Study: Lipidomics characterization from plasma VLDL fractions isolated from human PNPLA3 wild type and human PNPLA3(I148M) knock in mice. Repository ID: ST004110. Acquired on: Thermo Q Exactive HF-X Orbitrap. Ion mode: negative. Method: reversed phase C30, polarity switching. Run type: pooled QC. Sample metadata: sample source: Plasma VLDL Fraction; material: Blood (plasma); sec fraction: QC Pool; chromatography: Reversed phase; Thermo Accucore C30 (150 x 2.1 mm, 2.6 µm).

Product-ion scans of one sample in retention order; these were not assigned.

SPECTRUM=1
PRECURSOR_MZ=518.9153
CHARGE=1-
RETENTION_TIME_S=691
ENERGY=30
- 210.6082 [100%]
- 302.5975 [28%]
- 140.0050 [9%]
- 74.4079 [9%]
- 67.9010 [8%]
- 87.4554 [8%]
- 125.3095 [7%]
- 111.6984 [7%]
- 108.1713 [7%]
- 59.2834 [7%]
- 57.6385 [7%]
- 72.5192 [7%]
- 118.0435 [6%]

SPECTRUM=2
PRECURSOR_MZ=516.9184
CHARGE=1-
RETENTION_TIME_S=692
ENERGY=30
- 331.1671 [100%]
- 54.9486 [90%]
- 104.1238 [89%]
- 72.9187 [82%]

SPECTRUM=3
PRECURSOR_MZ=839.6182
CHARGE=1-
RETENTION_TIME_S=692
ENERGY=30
- 115.9196 [100%]
- 158.9748 [68%]
- 100.9326 [61%]
- 700.3681 [15%]
- 139.0059 [12%]
- 668.4779 [10%]
- 384.9902 [10%]
- 612.5892 [9%]
- 112.9251 [9%]
- 556.0268 [9%]
- 740.8190 [8%]
- 740.1812 [8%]
- 675.6251 [8%]
- 152.9771 [8%]

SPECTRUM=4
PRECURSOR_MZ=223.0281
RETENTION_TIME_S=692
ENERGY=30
- 223.0281 [100%]
- 212.8186 [6%]
- 146.0886 [1%]
- 172.8239 [1%]
- 72.0940 [1%]
- 93.0167 [1%]

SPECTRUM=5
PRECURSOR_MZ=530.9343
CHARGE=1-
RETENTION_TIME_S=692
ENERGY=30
- 100.0517 [100%]
- 86.1097 [97%]
- 76.9877 [96%]
- 181.8634 [96%]
- 60.9653 [95%]
- 50.0417 [80%]

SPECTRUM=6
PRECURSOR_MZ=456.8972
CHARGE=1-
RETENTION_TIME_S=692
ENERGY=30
- 93.0167 [100%]
- 357.6563 [55%]
- 300.8100 [51%]
- 63.8843 [47%]
- 101.0797 [41%]

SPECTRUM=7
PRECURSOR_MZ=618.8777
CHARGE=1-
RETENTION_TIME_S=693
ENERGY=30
- 210.2186 [100%]
- 210.2403 [37%]
- 210.1970 [34%]
- 205.2631 [24%]
- 377.0346 [24%]
- 195.2205 [23%]
- 55.0584 [23%]
- 251.9997 [22%]
- 450.4300 [22%]
- 100.0746 [21%]

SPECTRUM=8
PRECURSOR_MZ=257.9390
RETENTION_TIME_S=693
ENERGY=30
- 257.9390 [100%]
- 128.0093 [4%]
- 251.8220 [2%]
- 186.1741 [2%]
- 192.9985 [2%]
- 220.8653 [2%]
- 59.0484 [2%]

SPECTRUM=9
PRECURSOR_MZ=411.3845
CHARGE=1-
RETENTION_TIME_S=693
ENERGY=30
- 411.3844 [100%]
- 59.0128 [22%]
- 381.3734 [20%]
- 365.3806 [12%]
- 143.0578 [6%]
- 336.2975 [6%]
- 78.9272 [6%]
- 77.9670 [6%]

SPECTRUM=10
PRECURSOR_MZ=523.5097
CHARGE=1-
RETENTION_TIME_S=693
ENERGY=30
- 210.2370 [100%]
- 210.2510 [38%]
- 523.5104 [24%]
- 210.2272 [23%]
- 59.0127 [20%]
- 493.5001 [14%]
- 295.2585 [9%]
- 91.0210 [8%]
- 193.0804 [8%]
- 97.1363 [8%]
- 154.8683 [8%]
- 178.1171 [8%]
- 341.6885 [7%]
- 210.2671 [7%]
- 261.7670 [7%]
- 157.8649 [7%]

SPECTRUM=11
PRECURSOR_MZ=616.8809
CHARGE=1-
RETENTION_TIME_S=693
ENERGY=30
- 210.2336 [100%]
- 210.2116 [75%]
- 115.9193 [33%]
- 162.0847 [31%]
- 344.7531 [31%]
- 473.1018 [30%]
- 250.7160 [25%]
- 63.8958 [24%]
- 75.0944 [24%]

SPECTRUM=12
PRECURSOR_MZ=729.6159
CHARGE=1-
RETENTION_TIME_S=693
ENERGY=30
- 700.5931 [100%]
- 729.6241 [64%]
- 153.1522 [55%]
- 211.7830 [54%]
- 312.8014 [52%]
- 466.8199 [51%]
- 68.9576 [48%]
- 300.7231 [46%]
- 97.9145 [43%]

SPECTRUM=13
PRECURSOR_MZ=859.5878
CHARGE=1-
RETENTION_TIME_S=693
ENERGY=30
- 115.9197 [100%]
- 158.9747 [74%]
- 100.9325 [69%]
- 564.0281 [4%]
- 608.2408 [4%]

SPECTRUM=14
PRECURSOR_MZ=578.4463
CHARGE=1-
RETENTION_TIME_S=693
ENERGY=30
- 486.4100 [100%]
- 162.0959 [95%]
- 487.3633 [91%]
- 451.1607 [85%]
- 129.8469 [83%]
- 248.0888 [81%]
- 435.5079 [81%]
- 349.9024 [81%]
- 200.8962 [81%]
- 291.2200 [72%]
- 308.1991 [72%]

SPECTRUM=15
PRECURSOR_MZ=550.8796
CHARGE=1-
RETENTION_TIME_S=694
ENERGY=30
- 280.8093 [100%]
- 208.1401 [91%]
- 239.1159 [84%]
- 331.2627 [83%]

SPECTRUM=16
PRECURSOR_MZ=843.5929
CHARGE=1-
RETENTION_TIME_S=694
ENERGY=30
- 115.9197 [100%]
- 158.9747 [82%]
- 100.9325 [68%]
- 503.8818 [6%]
- 381.4380 [6%]
- 159.8421 [6%]
- 497.4969 [6%]
- 287.0269 [6%]
- 397.8595 [6%]
- 65.0195 [5%]
- 192.9655 [5%]

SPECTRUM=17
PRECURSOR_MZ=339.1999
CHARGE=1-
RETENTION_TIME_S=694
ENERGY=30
- 339.2000 [100%]
- 169.8611 [4%]
- 275.7096 [4%]
- 103.9410 [4%]
- 244.2873 [3%]
- 59.0047 [3%]

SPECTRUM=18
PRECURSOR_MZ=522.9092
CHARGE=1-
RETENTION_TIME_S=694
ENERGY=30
- 64.0899 [100%]
- 299.7342 [89%]
- 338.1399 [89%]
- 322.1660 [86%]
- 413.4122 [82%]
- 157.0841 [79%]
- 64.0880 [72%]

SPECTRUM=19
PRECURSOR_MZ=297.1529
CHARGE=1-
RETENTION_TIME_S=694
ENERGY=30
- 297.1530 [100%]
- 281.0157 [6%]
- 149.0086 [4%]
- 232.9239 [2%]
- 217.2769 [2%]
- 264.9846 [2%]

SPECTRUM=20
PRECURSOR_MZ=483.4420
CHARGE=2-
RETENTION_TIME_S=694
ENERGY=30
- 483.4421 [100%]
- 210.2119 [30%]
- 210.1993 [29%]
- 302.5937 [13%]
- 210.1938 [9%]
- 467.3950 [6%]
- 603.8963 [5%]
- 566.8312 [5%]
- 91.0210 [4%]
- 232.5034 [4%]
- 886.4005 [4%]
- 85.0284 [4%]
- 70.5291 [4%]
- 463.1258 [4%]
- 564.6501 [4%]
- 777.5240 [4%]
- 160.8331 [4%]
- 157.4749 [4%]
- 233.2318 [4%]
- 179.2070 [4%]
- 201.4672 [4%]
- 135.5796 [3%]

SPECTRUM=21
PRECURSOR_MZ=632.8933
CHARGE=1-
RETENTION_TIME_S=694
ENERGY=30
- 210.1936 [100%]
- 210.2007 [83%]
- 210.1761 [51%]
- 210.2192 [36%]
- 594.7430 [34%]
- 248.0924 [33%]
- 310.2958 [30%]
- 170.0621 [26%]
- 100.9325 [25%]
- 257.9998 [25%]

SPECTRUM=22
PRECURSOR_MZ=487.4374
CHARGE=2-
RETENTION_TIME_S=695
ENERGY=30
- 210.8631 [100%]
- 302.5935 [20%]
- 302.6111 [14%]
- 384.5746 [10%]
- 82.5686 [10%]
- 675.8451 [9%]
- 775.6236 [9%]
- 659.3544 [9%]
- 241.4733 [8%]
- 497.2831 [8%]
- 128.9958 [8%]
- 99.5464 [7%]
- 116.7231 [7%]
- 117.0358 [7%]
- 120.1039 [7%]

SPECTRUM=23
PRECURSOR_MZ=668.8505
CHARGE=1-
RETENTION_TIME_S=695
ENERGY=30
- 115.9195 [100%]
- 158.9747 [45%]
- 100.9325 [40%]
- 350.2188 [36%]
- 218.1156 [36%]
- 129.8810 [35%]
- 597.7576 [35%]
- 50.0169 [34%]
- 628.7496 [34%]
- 64.0886 [32%]
- 86.0595 [32%]
- 444.2695 [31%]
- 276.2947 [31%]

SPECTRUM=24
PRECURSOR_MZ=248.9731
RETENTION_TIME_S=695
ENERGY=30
- 248.9731 [100%]
- 210.7954 [1%]

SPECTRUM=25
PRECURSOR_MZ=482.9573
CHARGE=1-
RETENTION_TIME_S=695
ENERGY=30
- 210.2142 [100%]
- 210.2016 [47%]
- 59.0127 [25%]
- 210.1936 [17%]
- 85.0283 [10%]
- 434.5250 [10%]
- 190.8927 [10%]
- 350.3060 [9%]
- 455.2049 [9%]
- 475.2500 [9%]
- 324.3656 [9%]
- 172.8555 [8%]
- 270.9960 [8%]
- 330.2905 [8%]
- 234.7422 [8%]

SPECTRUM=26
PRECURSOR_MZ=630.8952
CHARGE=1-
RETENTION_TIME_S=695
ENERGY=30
- 160.1597 [100%]
- 246.0367 [84%]
- 185.2246 [80%]
- 148.0930 [77%]
- 92.9508 [74%]

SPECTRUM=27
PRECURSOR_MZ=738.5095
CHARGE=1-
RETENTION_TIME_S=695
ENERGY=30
- 210.8746 [100%]
- 303.2334 [43%]
- 255.2329 [19%]
- 259.2424 [10%]
- 589.5389 [10%]
- 635.1351 [9%]
- 707.6411 [9%]
- 151.1262 [8%]
- 53.9692 [8%]
- 93.8736 [7%]
- 146.9741 [7%]
- 81.9593 [7%]
- 240.1211 [7%]
- 69.0139 [7%]

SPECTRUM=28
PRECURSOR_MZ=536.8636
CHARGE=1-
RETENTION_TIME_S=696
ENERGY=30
- 435.6751 [100%]
- 267.0146 [96%]
- 461.5132 [96%]
- 353.9492 [87%]
- 59.0127 [87%]
- 124.1243 [80%]
- 390.9432 [80%]
- 215.2387 [77%]
- 269.0638 [75%]
- 88.1227 [75%]
- 147.0737 [66%]

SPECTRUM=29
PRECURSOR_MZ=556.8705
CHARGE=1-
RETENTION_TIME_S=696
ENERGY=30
- 212.9139 [100%]
- 93.0167 [26%]
- 91.0587 [17%]
- 116.9918 [15%]
- 75.0693 [14%]
- 98.9156 [14%]
- 73.9736 [14%]
- 196.7781 [13%]

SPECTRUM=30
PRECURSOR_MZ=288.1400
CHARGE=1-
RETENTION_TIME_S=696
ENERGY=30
- 245.0849 [100%]
- 202.0296 [36%]
- 265.9428 [14%]
- 76.0955 [13%]
- 202.8730 [12%]

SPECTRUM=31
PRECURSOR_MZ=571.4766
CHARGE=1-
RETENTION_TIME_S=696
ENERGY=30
- 535.0379 [100%]
- 251.1005 [87%]
- 503.2085 [87%]
- 162.1465 [85%]

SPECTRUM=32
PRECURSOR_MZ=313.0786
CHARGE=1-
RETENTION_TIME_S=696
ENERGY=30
- 91.0210 [100%]
- 74.9897 [8%]
- 297.0474 [4%]

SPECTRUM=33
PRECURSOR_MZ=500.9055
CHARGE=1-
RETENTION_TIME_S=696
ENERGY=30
- 210.7727 [100%]
- 433.1298 [9%]
- 54.0144 [8%]
- 185.8214 [8%]
- 63.0826 [7%]
- 58.0570 [7%]

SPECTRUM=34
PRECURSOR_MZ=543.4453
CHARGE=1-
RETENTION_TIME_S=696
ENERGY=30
- 527.4443 [100%]
- 357.4020 [82%]
- 478.5229 [82%]
- 412.9108 [79%]
- 125.1049 [76%]
- 101.9995 [75%]
- 104.1329 [67%]

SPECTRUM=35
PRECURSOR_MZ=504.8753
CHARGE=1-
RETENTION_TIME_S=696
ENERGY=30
- 166.9191 [100%]
- 76.9212 [99%]
- 397.1524 [98%]
- 261.8443 [96%]
- 51.0264 [96%]
- 162.1600 [94%]
- 83.0698 [88%]

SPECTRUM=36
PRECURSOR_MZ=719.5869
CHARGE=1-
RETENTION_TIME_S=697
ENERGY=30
- 61.9873 [100%]
- 699.2899 [94%]
- 689.4422 [73%]
- 247.9519 [64%]
- 493.3928 [62%]
- 394.7292 [55%]

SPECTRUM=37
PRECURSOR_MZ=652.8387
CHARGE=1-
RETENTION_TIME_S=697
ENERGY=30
- 100.9326 [100%]
- 115.9199 [100%]
- 158.9749 [88%]
- 529.2399 [78%]
- 208.2384 [73%]
- 377.2615 [71%]
- 602.5751 [71%]
- 352.9796 [70%]
- 501.5539 [69%]
- 100.0946 [65%]
- 172.1633 [63%]

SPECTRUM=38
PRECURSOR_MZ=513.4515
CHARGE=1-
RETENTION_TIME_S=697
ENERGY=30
- 513.4499 [100%]
- 93.0166 [43%]
- 91.0208 [36%]
- 444.2419 [31%]
- 376.0020 [30%]
- 271.9220 [27%]
- 181.7790 [24%]

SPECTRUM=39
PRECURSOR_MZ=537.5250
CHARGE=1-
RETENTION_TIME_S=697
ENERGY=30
- 59.0127 [100%]
- 537.5223 [83%]
- 61.9871 [56%]
- 91.0208 [46%]
- 523.9424 [38%]
- 253.7851 [37%]
- 213.0783 [37%]
- 237.9840 [34%]
- 142.1694 [33%]
- 51.9059 [32%]
- 59.9147 [30%]

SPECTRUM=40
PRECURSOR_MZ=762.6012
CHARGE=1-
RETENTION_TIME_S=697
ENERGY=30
- 61.9872 [100%]

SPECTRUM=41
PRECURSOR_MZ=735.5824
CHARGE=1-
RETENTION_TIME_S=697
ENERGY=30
- 214.2224 [100%]
- 636.4248 [20%]
- 672.7037 [18%]
- 230.1877 [17%]
- 344.1808 [17%]
- 64.9498 [17%]
- 143.0128 [17%]
- 306.7607 [16%]
- 99.1217 [16%]

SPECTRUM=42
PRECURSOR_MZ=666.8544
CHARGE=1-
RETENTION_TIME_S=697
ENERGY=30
- 115.9196 [100%]
- 100.9325 [66%]
- 158.9750 [52%]
- 603.9404 [44%]
- 645.9891 [44%]
- 450.0957 [42%]
- 123.1458 [42%]
- 71.0568 [40%]
- 352.0392 [38%]
- 266.1246 [38%]
- 525.7556 [38%]
- 82.0934 [35%]
- 109.8477 [35%]
- 88.9117 [34%]

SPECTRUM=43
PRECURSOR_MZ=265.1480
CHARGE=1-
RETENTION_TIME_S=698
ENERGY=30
- 265.1479 [100%]
- 96.9590 [9%]
- 234.1868 [4%]
- 153.9569 [3%]

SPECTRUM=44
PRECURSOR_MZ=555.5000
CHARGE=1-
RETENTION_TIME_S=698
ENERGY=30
- 555.4975 [100%]
- 93.0168 [55%]
- 500.9377 [16%]
- 535.4932 [13%]
- 296.2668 [12%]
- 212.0997 [12%]
- 349.2751 [12%]
- 429.2825 [11%]
- 211.1777 [11%]
- 150.8113 [11%]

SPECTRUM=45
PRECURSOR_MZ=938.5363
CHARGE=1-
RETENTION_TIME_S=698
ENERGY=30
- 112.9846 [100%]
- 525.8636 [7%]
- 824.3484 [6%]
- 94.9529 [6%]
- 836.3719 [6%]
- 881.9489 [6%]
- 358.0865 [5%]
- 631.0657 [5%]
- 553.0767 [5%]
- 659.4537 [5%]
- 189.1200 [5%]
- 173.8404 [5%]

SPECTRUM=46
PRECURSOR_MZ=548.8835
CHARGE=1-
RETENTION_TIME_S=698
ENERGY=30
- 203.2368 [100%]
- 85.0737 [93%]
- 474.7475 [89%]
- 203.1965 [85%]

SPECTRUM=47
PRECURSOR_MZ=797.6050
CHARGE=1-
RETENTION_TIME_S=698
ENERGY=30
- 288.2926 [100%]
- 241.2170 [49%]
- 213.0828 [32%]
- 112.9847 [16%]
- 213.0703 [16%]
- 709.0674 [9%]
- 759.1136 [9%]
- 263.1931 [7%]
- 501.7063 [7%]
- 68.9946 [7%]
- 370.2834 [7%]
- 135.0161 [7%]
- 79.1048 [7%]
- 112.8491 [6%]
- 156.0141 [6%]
- 291.1534 [6%]
- 202.9137 [6%]
- 105.9048 [6%]

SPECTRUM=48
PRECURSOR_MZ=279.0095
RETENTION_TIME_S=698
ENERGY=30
- 128.0092 [100%]
- 232.9241 [18%]
- 215.1142 [10%]
- 162.1882 [8%]
- 252.8506 [7%]
- 272.2642 [7%]
- 117.1006 [7%]
- 243.1107 [6%]
- 210.9251 [6%]
- 90.0032 [5%]

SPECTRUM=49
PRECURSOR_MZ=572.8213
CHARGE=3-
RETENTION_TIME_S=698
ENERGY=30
- 214.5592 [100%]
- 210.3650 [82%]
- 210.3452 [68%]
- 302.5971 [65%]
- 214.5481 [64%]
- 1286.9666 [42%]
- 1235.8794 [35%]
- 232.8848 [34%]
- 1063.2244 [34%]
- 669.7075 [31%]
- 203.2564 [30%]
- 284.2437 [29%]
- 126.9287 [28%]
- 168.3301 [27%]

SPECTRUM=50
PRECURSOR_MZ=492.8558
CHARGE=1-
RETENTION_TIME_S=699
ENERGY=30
- 211.1344 [100%]
- 190.8937 [11%]
- 485.0494 [10%]
- 115.8758 [9%]
- 437.2364 [9%]
- 231.8385 [8%]

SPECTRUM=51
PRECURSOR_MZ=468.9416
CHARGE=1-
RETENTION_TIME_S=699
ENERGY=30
- 210.8586 [100%]
- 59.0127 [19%]
- 210.8482 [14%]
- 424.4229 [11%]
- 425.4270 [11%]
- 82.9341 [9%]
- 55.9183 [9%]
- 196.1915 [9%]
- 260.2503 [8%]
- 120.9783 [8%]
- 61.9744 [8%]
- 221.7430 [8%]
- 120.0079 [7%]
- 175.1274 [7%]
- 74.0922 [7%]

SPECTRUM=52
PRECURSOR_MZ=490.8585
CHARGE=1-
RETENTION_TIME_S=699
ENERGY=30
- 210.9440 [100%]
- 197.2210 [95%]
- 290.1878 [93%]
- 142.8488 [82%]
- 124.8288 [79%]

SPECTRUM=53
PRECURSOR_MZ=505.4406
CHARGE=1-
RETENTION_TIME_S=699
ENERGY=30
- 214.5545 [100%]
- 210.6597 [92%]
- 302.5947 [65%]
- 214.5656 [37%]
- 210.6795 [36%]
- 368.2779 [35%]
- 227.6464 [33%]
- 399.3169 [31%]
- 169.6593 [30%]
- 62.4616 [28%]
- 170.5762 [28%]
- 82.6935 [28%]
- 58.1773 [28%]
- 85.6794 [27%]
- 97.0257 [27%]
- 112.2252 [27%]
- 77.2767 [26%]
- 50.8010 [24%]

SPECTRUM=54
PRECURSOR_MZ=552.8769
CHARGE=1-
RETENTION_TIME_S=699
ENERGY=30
- 91.0210 [100%]
- 320.9052 [78%]
- 116.0114 [74%]
- 307.0789 [68%]
- 405.7059 [67%]
- 272.3008 [66%]
- 283.7858 [66%]

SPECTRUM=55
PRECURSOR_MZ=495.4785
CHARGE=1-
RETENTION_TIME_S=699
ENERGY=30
- 59.0127 [100%]
- 495.4778 [74%]
- 465.4684 [34%]
- 451.4518 [29%]
- 381.3663 [13%]
- 109.0761 [11%]
- 65.9310 [10%]
- 246.7381 [10%]
- 378.3277 [9%]
- 481.3786 [9%]
- 180.0536 [9%]
- 50.0763 [9%]

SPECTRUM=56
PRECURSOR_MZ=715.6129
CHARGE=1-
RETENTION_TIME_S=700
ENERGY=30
- 279.2328 [100%]
- 280.2367 [72%]
- 255.2321 [44%]
- 474.0710 [31%]
- 242.8633 [26%]
- 188.8678 [26%]
- 247.7677 [26%]
- 464.2092 [26%]
- 215.9527 [25%]
- 66.9490 [25%]
- 148.1810 [24%]
- 85.0794 [24%]

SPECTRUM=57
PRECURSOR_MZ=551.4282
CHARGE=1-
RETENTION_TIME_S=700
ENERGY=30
- 59.0127 [100%]
- 538.5312 [69%]
- 250.8146 [64%]
- 239.1183 [63%]
- 84.9043 [63%]
- 168.7952 [62%]
- 135.1436 [60%]
- 139.9827 [59%]

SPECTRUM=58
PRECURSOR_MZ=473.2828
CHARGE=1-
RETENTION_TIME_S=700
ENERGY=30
- 473.2827 [100%]
- 287.8566 [2%]
- 372.4579 [2%]
- 272.7252 [2%]
- 213.1606 [2%]
- 102.1070 [2%]
- 194.9637 [2%]
- 386.9891 [2%]
- 61.0167 [2%]
- 62.9890 [2%]

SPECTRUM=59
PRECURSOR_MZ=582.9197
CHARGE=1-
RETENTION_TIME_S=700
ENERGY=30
- 100.9324 [100%]
- 244.8024 [92%]
- 54.9571 [77%]
- 182.9637 [76%]
- 439.3119 [74%]
- 272.2235 [68%]
- 231.7894 [66%]
- 292.0408 [64%]
- 287.0732 [63%]
- 107.9662 [61%]
- 135.0071 [61%]
- 126.0712 [60%]

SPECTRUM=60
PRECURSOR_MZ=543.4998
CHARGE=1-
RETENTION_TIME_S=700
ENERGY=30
- 210.7558 [100%]
- 210.7682 [51%]
- 476.4106 [14%]
- 52.0239 [13%]
- 259.9801 [12%]
- 380.4253 [12%]
- 70.9920 [11%]

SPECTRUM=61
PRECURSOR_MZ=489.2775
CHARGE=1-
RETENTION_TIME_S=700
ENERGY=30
- 283.1106 [100%]
- 210.7545 [22%]
- 240.9964 [8%]
- 58.8967 [7%]
- 247.0117 [7%]
- 89.8614 [7%]
- 85.8802 [7%]

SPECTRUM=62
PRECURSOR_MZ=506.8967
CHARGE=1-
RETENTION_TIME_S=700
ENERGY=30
- 210.6754 [100%]
- 210.6633 [25%]
- 302.6092 [23%]
- 284.9753 [11%]
- 58.3960 [11%]
- 210.6552 [11%]
- 234.9333 [10%]
- 160.3026 [10%]
- 56.8379 [9%]
- 108.2530 [9%]
- 54.2205 [9%]
- 54.2918 [9%]
- 71.4294 [9%]
- 108.3013 [8%]
- 58.8947 [8%]
- 118.4867 [8%]
- 88.6293 [8%]

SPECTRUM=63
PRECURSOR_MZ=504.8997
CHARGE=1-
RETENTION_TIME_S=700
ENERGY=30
- 262.0891 [100%]
- 109.8928 [98%]
- 289.7721 [97%]
- 177.0551 [94%]
- 140.0794 [91%]
- 55.0639 [84%]
